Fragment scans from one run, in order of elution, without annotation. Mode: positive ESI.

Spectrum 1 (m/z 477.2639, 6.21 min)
449.2574|1.000 431.2465|0.672 450.2613|0.266 413.2360|0.242 432.2503|0.219 467.2689|0.147 395.2262|0.137 414.2407|0.080 468.2708|0.043 451.2621|0.036 396.2277|0.033 433.2534|0.029 357.2795|0.023 415.2762|0.015 415.2376|0.014 453.2516|0.012 452.2539|0.011 422.2400|0.011

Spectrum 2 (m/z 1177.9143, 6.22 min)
357.2796|1.000 375.2902|0.338 358.2827|0.253 785.5929|0.175 786.5951|0.089 376.2939|0.087 393.3007|0.078 749.5704|0.037 359.2855|0.033 787.6013|0.025 339.2689|0.023 767.5818|0.018 394.3035|0.016 750.5778|0.016 377.2968|0.014

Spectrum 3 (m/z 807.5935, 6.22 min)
415.2821|1.000 416.2852|0.261 433.2928|0.237 357.2793|0.209 358.2829|0.075 434.2944|0.055 449.2589|0.051 417.2871|0.040 805.5269|0.029 431.2474|0.019 787.5175|0.016 435.2964|0.010 788.5217|0.010

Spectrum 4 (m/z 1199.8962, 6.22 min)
415.2826|1.000 807.5758|0.320 416.2860|0.263 433.2934|0.237 808.5793|0.223 434.2984|0.073 357.2793|0.070 809.5782|0.052 417.2881|0.043 611.4296|0.040 611.9313|0.032 612.4293|0.017 805.0677|0.016 805.5633|0.012 810.5770|0.010 599.4161|0.010

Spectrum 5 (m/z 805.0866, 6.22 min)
415.2824|1.000 357.2781|0.243 433.2930|0.208 416.2856|0.195 358.2824|0.055 434.2975|0.040 417.2886|0.035 787.5187|0.013 788.5245|0.011 375.2872|0.010

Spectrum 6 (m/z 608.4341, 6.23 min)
357.2788|1.000 449.2581|0.336 358.2826|0.231 431.2475|0.168 415.2809|0.099 450.2619|0.088 467.2672|0.050 468.2728|0.035 359.2826|0.035 579.2175|0.031 375.2820|0.026 275.1988|0.023 339.2646|0.022 432.2489|0.019 433.3002|0.019 175.1510|0.016 247.1663|0.016 355.2619|0.016 201.1580|0.015 181.1214|0.014 83.0869|0.013 451.2501|0.013 413.2470|0.013 261.1823|0.012 555.9973|0.012 195.1312|0.011 301.2145|0.011 580.2246|0.011 416.2888|0.011 321.2511|0.011 193.1225|0.011 189.1653|0.011 453.2460|0.010 587.2051|0.010 606.2172|0.010

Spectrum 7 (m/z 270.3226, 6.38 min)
186.2220|1.000 187.2245|0.308 102.1288|0.199 132.9301|0.131 84.9587|0.107 184.2055|0.100 157.0191|0.097

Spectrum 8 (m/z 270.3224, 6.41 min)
186.2210|1.000 187.2255|0.195 184.2095|0.133 85.1024|0.116 102.1284|0.077 83.0862|0.061 114.9203|0.043 84.9597|0.041

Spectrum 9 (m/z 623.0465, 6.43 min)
540.0060|1.000 477.9906|0.456 558.0185|0.339 475.9930|0.182 455.9868|0.182 393.9712|0.142 541.0070|0.132 413.9798|0.127 415.9736|0.111 351.9642|0.073 125.9923|0.072 289.9436|0.061 457.9847|0.061 416.9617|0.057 478.9871|0.053 331.9525|0.052 291.9366|0.045 411.9812|0.045 559.0276|0.044

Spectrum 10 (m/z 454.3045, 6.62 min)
313.2744|1.000 282.2796|0.288 314.2808|0.159 155.0117|0.149 85.1013|0.087 95.0866|0.049 216.0665|0.043 239.2363|0.039 83.0875|0.034 140.9233|0.032 205.8774|0.031 173.0211|0.031 71.0863|0.029 123.1176|0.028 160.9223|0.027 283.2846|0.027 315.2792|0.027 109.1028|0.026 292.1433|0.026

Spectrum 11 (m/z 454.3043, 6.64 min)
313.2744|1.000 282.2779|0.307 314.2770|0.201 155.0126|0.118 98.9836|0.091 97.1027|0.052 67.0544|0.046 85.1017|0.040 95.0836|0.040 313.2143|0.038 315.2748|0.038 123.1159|0.037 239.2363|0.034 283.2929|0.033 111.1167|0.033 173.0212|0.029 109.1012|0.029 113.1328|0.028 393.1780|0.028 142.0284|0.024

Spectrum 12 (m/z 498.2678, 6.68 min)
184.0742|1.000 104.1090|0.409 496.3376|0.123 478.3376|0.111 313.2700|0.090 86.0968|0.076 211.0340|0.057 90.9810|0.051 342.9174|0.050 258.1138|0.049 401.9827|0.049 384.9099|0.040 243.2451|0.040

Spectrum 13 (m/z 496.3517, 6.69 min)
184.0738|1.000 104.1079|0.324 86.0968|0.121 313.2727|0.084 124.9996|0.074 185.0737|0.050 314.2795|0.038 258.1080|0.025 105.1070|0.021 143.0101|0.019 478.3238|0.018 157.0168|0.016 248.0024|0.014

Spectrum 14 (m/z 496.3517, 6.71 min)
184.0734|1.000 104.1069|0.316 125.0005|0.142 185.0758|0.074 86.0959|0.054 313.2710|0.037 478.3375|0.027 105.1111|0.027 166.0653|0.022 258.1170|0.016 199.0373|0.015 186.0789|0.014 181.0254|0.011 419.2528|0.010

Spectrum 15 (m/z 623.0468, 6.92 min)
540.0075|1.000 477.9889|0.356 558.0175|0.332 393.9706|0.199 475.9937|0.188 455.9873|0.134 415.9745|0.117 541.0065|0.114 413.9759|0.107 331.9554|0.101 351.9613|0.089 478.9890|0.067 125.9916|0.055 289.9434|0.049 269.9398|0.045

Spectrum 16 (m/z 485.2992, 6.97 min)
313.2733|1.000 314.2776|0.333 98.9850|0.218 71.0864|0.089 95.0881|0.084 83.0879|0.061 315.2784|0.060 123.0794|0.049 123.1175|0.048 155.0121|0.046 57.0729|0.041 97.1006|0.040 424.4378|0.037 247.0574|0.037 81.0730|0.036 239.2368|0.036

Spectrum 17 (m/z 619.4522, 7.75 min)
540.0063|1.000 477.9882|0.330 558.0167|0.300 415.9727|0.197 475.9922|0.185 455.9904|0.174 393.9715|0.159 413.9775|0.095 351.9597|0.077 331.9565|0.067 329.9572|0.065 541.0078|0.054 559.0208|0.049 478.9906|0.048 333.9494|0.047 290.9293|0.047 289.9427|0.046 353.9560|0.044 395.9672|0.044 125.9882|0.037 291.9393|0.034 391.9772|0.033 309.9555|0.033 311.9490|0.032 411.9841|0.029 290.0074|0.027 373.9669|0.027 456.9939|0.026 457.9893|0.023 248.9136|0.023 602.0208|0.023 496.0065|0.023 371.9692|0.022 394.9761|0.020 520.0007|0.019 398.9695|0.018

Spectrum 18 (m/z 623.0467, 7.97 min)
540.0059|1.000 477.9897|0.448 558.0175|0.348 393.9712|0.215 475.9930|0.178 541.0064|0.167 455.9863|0.138 331.9551|0.118 351.9615|0.093 415.9753|0.084 413.9762|0.081 353.9573|0.078 289.9409|0.068 373.9663|0.056 416.9578|0.054 457.9803|0.053

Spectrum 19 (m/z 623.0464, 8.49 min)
540.0057|1.000 477.9905|0.286 558.0156|0.260 541.0090|0.159 455.9873|0.145 475.9961|0.138 393.9698|0.126 415.9703|0.123 413.9761|0.088 331.9555|0.065 457.9882|0.059 351.9613|0.054 353.9575|0.047 416.9591|0.046 354.9387|0.045 478.9900|0.042

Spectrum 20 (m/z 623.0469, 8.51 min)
540.0064|1.000 477.9901|0.392 558.0175|0.336 455.9867|0.219 393.9707|0.185 475.9923|0.179 541.0100|0.122 413.9757|0.116 415.9767|0.112 291.9403|0.070 351.9623|0.068 331.9514|0.068 457.9845|0.064 478.9774|0.062 125.9915|0.060 353.9554|0.055 329.9627|0.050

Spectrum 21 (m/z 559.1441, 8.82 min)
184.8868|1.000 357.0597|0.804 121.0646|0.618

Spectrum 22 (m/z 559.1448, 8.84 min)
357.0652|1.000 184.8905|0.952 216.9254|0.730 249.1116|0.644 223.0748|0.606

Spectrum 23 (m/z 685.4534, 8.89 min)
184.8862|1.000

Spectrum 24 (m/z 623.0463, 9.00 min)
540.0066|1.000 558.0175|0.444 477.9885|0.298 415.9743|0.192 455.9896|0.159 475.9924|0.139 541.0068|0.125 393.9687|0.106 351.9605|0.098 331.9555|0.080 413.9801|0.080 457.9864|0.076 291.9371|0.055

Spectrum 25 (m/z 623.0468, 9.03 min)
540.0076|1.000 558.0158|0.382 477.9899|0.337 415.9718|0.271 393.9731|0.266 475.9929|0.240 413.9762|0.126 541.0053|0.112 455.9923|0.102 331.9525|0.097 457.9871|0.063 291.9395|0.058 289.9463|0.055 479.0002|0.053 354.9439|0.049

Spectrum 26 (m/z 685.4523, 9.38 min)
90.9774|1.000 284.8162|0.753 80.9481|0.552

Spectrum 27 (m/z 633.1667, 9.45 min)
357.0766|1.000 373.1085|0.892 184.8848|0.802 137.0572|0.658 299.0677|0.595

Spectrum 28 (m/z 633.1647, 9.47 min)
357.0693|1.000 285.0108|0.808 355.0746|0.534 373.0999|0.466 358.0822|0.421 361.0278|0.413 80.9478|0.368 281.0583|0.353 223.0621|0.293 74.0484|0.286 269.0037|0.286 184.8874|0.259 225.0561|0.259 299.0678|0.252 268.0047|0.244 359.0271|0.237 226.0623|0.233 431.0762|0.218

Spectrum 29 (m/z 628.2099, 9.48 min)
355.0698|1.000 299.0626|0.312 223.0625|0.294 356.0739|0.260 225.0453|0.209 285.0103|0.200 281.0498|0.157 341.0172|0.152 371.0987|0.149 360.0333|0.133 357.0650|0.114 73.0470|0.107 429.0944|0.101 286.0119|0.094 167.0570|0.091 359.0328|0.091 301.0639|0.081 266.9962|0.079 362.0231|0.070 361.0396|0.066 185.8892|0.064 268.9802|0.058 372.1006|0.056 207.0323|0.054 147.0728|0.048 82.9477|0.045 521.0110|0.045

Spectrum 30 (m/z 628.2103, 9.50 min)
355.0699|1.000 223.0635|0.382 299.0635|0.313 356.0700|0.281 371.1015|0.267 359.0358|0.199 357.0681|0.160 285.0078|0.146 281.0500|0.131 341.0167|0.119 224.0661|0.115 266.9926|0.108 287.0227|0.090 300.0730|0.084 372.1042|0.081 429.0884|0.080 225.0563|0.075 360.0334|0.074 374.0848|0.073 336.7968|0.070 445.1173|0.069 297.0818|0.068 557.3149|0.068 446.1167|0.067 239.0959|0.061 431.1018|0.060 268.0051|0.057 625.3019|0.057

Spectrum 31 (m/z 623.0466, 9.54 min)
540.0064|1.000 477.9880|0.330 558.0145|0.275 475.9970|0.167 455.9878|0.149 393.9713|0.132 415.9713|0.125 413.9764|0.124 541.0104|0.085 351.9572|0.070 395.9756|0.056 457.9818|0.053 353.9553|0.051 331.9547|0.051 289.9445|0.043 478.9898|0.042 559.0137|0.038 394.9695|0.037

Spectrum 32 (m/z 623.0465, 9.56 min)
540.0062|1.000 477.9904|0.345 558.0188|0.274 455.9864|0.171 393.9706|0.136 415.9720|0.136 475.9948|0.130 413.9774|0.101 541.0112|0.100 331.9536|0.065 478.9904|0.060 559.0229|0.050 353.9580|0.044 395.9683|0.043 291.9379|0.042

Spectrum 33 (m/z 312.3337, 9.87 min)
102.0943|1.000 100.0760|0.929 116.1066|0.737 88.0749|0.705 74.0603|0.637 97.0611|0.482 130.1205|0.426 200.2021|0.323 293.2858|0.251 135.1168|0.231 230.1526|0.231

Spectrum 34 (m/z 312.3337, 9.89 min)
102.0914|1.000 88.0767|0.806 116.1087|0.343 97.0653|0.326 83.0853|0.245 100.0768|0.197 137.1341|0.197 74.0602|0.194 109.1019|0.194 128.1095|0.187 81.0699|0.175 111.0791|0.173 97.1001|0.168 121.0999|0.166 130.1273|0.166 256.2604|0.166 144.1376|0.163 72.0894|0.144 153.1257|0.144

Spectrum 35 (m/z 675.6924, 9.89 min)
338.3422|1.000 339.3464|0.256 321.3161|0.200 303.3047|0.127 322.3209|0.054 97.1020|0.039 304.3083|0.035 135.1169|0.034 163.1482|0.034 170.1554|0.033 111.1172|0.032 142.1244|0.031 340.3492|0.030 282.2804|0.029 109.1022|0.029 95.0861|0.028 212.2011|0.025 123.1185|0.023 226.2165|0.022 151.1477|0.020 114.0920|0.020 184.1709|0.020 83.0865|0.019 153.1265|0.018 128.1088|0.018 111.0823|0.017 240.2300|0.017 254.2471|0.016 233.2273|0.016 139.1499|0.016 156.1389|0.016 85.1009|0.015 149.1302|0.014 207.2132|0.014 125.1317|0.013 139.1115|0.013

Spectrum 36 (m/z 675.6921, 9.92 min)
338.3423|1.000 339.3456|0.266 321.3154|0.232 303.3044|0.109 97.1014|0.052 322.3195|0.049 114.0908|0.040 109.1021|0.040 111.1173|0.038 128.1067|0.036 95.0860|0.035 163.1482|0.035 226.2163|0.032 135.1177|0.032 121.1017|0.031 149.1334|0.029 170.1550|0.027 156.1383|0.027 125.0964|0.027 123.1166|0.026 340.3489|0.025 83.0862|0.025 142.1227|0.024 177.1639|0.022 212.2012|0.022 100.0758|0.021 240.2312|0.021 254.2484|0.021 198.1867|0.021 304.3096|0.021 282.2803|0.020 139.1114|0.020 111.0807|0.019 137.1330|0.018 184.1706|0.018 125.1333|0.016

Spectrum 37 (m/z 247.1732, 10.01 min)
124.0875|1.000 107.0619|0.234 148.0878|0.199 83.0611|0.117 66.0352|0.050 165.1113|0.041 76.9321|0.040 84.0644|0.038 230.8901|0.035

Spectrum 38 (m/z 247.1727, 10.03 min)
124.0870|1.000 148.0870|0.173 107.0612|0.155 83.0606|0.112 66.0348|0.083 125.0887|0.060 108.0663|0.046 104.9662|0.032 232.8869|0.030

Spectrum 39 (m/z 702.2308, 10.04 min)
355.0670|1.000 299.0608|0.675 223.0652|0.657 371.1008|0.563 356.0706|0.527 429.0981|0.451 359.0268|0.445 297.0844|0.351 699.6016|0.293 149.0455|0.289 341.0165|0.229 225.0518|0.210 285.0075|0.194 267.0011|0.180 80.9488|0.178 281.0542|0.176 431.0913|0.172 300.0701|0.158 298.0854|0.138 198.8609|0.136 224.0648|0.126 225.1042|0.120 342.7683|0.120 361.0271|0.120

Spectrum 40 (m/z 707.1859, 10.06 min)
355.0754|1.000 357.0712|0.864 373.1036|0.717 356.0698|0.630 551.3268|0.574 361.0236|0.551 223.0622|0.434 431.0841|0.362 429.0920|0.351 297.0793|0.340 607.3811|0.336 307.1549|0.332 413.0878|0.332 343.0229|0.328 299.0612|0.325 447.1068|0.317 704.5324|0.313 300.0614|0.309 91.0578|0.306 285.0102|0.306 190.9004|0.294 342.0158|0.283 407.3076|0.283 358.0649|0.279 357.0323|0.276 495.2526|0.272 284.8135|0.268 371.0987|0.253 514.7052|0.253 287.0088|0.249 73.0485|0.245 225.0620|0.245 269.0070|0.245 301.0724|0.245 360.0432|0.238 72.8914|0.234

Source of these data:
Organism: Homo sapiens
Instrument: maXis
Preparation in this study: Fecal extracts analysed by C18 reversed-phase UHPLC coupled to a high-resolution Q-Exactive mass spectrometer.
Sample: material: feces; clinical group: Crohn's disease
Data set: IBD Severity Part 2 Human Samples
MassIVE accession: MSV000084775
